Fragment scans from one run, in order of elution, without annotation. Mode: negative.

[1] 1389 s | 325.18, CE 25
high (over 50%): m/z 325.13

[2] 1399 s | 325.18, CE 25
high (over 50%): m/z 325.15

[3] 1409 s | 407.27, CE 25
high (over 50%): m/z 389.20

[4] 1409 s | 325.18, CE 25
high (over 50%): m/z 325.13

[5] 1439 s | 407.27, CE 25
high (over 50%): m/z 389.20

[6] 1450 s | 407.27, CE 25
high (over 50%): m/z 389.29

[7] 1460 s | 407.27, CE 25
high (over 50%): m/z 389.18

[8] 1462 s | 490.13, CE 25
high (over 50%): m/z 454.08

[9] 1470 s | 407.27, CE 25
high (over 50%): m/z 389.27

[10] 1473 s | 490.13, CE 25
high (over 50%): m/z 454.16

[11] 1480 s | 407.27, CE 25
high (over 50%): m/z 389.22

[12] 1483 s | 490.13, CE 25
high (over 50%): m/z 454.08

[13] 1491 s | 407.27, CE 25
high (over 50%): m/z 389.21

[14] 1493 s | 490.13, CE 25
high (over 50%): m/z 454.08

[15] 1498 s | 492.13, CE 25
high (over 50%): m/z 456.08

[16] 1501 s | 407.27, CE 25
high (over 50%): m/z 389.27

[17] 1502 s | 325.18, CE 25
high (over 50%): m/z 325.15

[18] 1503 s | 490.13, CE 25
high (over 50%): m/z 454.12

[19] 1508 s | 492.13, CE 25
high (over 50%): m/z 456.09

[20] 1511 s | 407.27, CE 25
high (over 50%): m/z 389.21

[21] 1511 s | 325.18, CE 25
high (over 50%): m/z 325.14

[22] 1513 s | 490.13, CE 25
high (over 50%): m/z 454.15

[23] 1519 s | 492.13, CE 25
high (over 50%): m/z 456.06

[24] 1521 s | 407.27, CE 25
high (over 50%): m/z 389.22

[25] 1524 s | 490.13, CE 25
high (over 50%): m/z 454.06

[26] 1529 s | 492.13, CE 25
high (over 50%): m/z 456.14

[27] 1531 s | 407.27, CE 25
high (over 50%): m/z 389.28

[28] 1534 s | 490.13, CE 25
high (over 50%): m/z 454.09

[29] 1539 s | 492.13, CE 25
high (over 50%): m/z 456.01

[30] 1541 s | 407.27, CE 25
high (over 50%): m/z 389.17

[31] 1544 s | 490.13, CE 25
high (over 50%): m/z 454.09

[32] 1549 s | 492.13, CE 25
high (over 50%): m/z 456.05

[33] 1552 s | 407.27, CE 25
high (over 50%): m/z 389.25

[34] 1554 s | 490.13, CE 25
high (over 50%): m/z 454.11

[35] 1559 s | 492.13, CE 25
high (over 50%): m/z 456.11

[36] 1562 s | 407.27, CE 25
high (over 50%): m/z 389.16

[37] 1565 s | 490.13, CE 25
high (over 50%): m/z 454.08

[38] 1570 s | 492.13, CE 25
high (over 50%): m/z 456.08

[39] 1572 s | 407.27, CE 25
high (over 50%): m/z 389.26

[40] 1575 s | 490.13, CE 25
high (over 50%): m/z 454.07

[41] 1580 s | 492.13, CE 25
high (over 50%): m/z 456.08

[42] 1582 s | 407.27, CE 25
high (over 50%): m/z 389.24

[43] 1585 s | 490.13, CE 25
high (over 50%): m/z 454.09

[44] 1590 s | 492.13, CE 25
high (over 50%): m/z 456.05

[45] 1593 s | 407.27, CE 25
high (over 50%): m/z 389.24

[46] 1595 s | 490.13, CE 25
high (over 50%): m/z 454.14

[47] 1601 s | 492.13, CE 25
high (over 50%): m/z 456.12

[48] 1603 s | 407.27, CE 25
high (over 50%): m/z 389.22

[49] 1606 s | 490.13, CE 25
high (over 50%): m/z 454.06

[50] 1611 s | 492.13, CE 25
high (over 50%): m/z 456.14

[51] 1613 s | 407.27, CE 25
high (over 50%): m/z 389.20

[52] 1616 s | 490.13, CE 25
high (over 50%): m/z 454.11

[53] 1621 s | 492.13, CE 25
high (over 50%): m/z 456.06
mid (10 to 50%): m/z 454.12

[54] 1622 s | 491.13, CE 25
high (over 50%): m/z 455.11

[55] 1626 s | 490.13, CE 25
high (over 50%): m/z 454.08

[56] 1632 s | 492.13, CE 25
high (over 50%): m/z 454.15	456.12

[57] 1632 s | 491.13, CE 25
high (over 50%): m/z 455.10

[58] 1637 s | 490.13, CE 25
high (over 50%): m/z 454.14

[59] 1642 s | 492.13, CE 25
high (over 50%): m/z 456.13

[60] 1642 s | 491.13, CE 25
high (over 50%): m/z 455.06

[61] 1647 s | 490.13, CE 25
high (over 50%): m/z 454.10

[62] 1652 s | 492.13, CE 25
high (over 50%): m/z 456.06

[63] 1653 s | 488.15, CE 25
high (over 50%): m/z 488.06

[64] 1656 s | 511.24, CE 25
high (over 50%): m/z 493.28

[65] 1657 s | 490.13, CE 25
high (over 50%): m/z 454.13

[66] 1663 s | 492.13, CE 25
high (over 50%): m/z 456.04

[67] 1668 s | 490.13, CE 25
high (over 50%): m/z 454.11

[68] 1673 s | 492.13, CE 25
high (over 50%): m/z 456.06

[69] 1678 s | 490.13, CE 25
high (over 50%): m/z 454.05

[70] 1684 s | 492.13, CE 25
high (over 50%): m/z 456.15

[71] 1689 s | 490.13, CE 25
high (over 50%): m/z 454.12

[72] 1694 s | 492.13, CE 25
high (over 50%): m/z 456.12

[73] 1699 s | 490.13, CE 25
high (over 50%): m/z 454.11

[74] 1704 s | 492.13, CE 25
high (over 50%): m/z 456.07

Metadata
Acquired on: LTQ FT Ultra
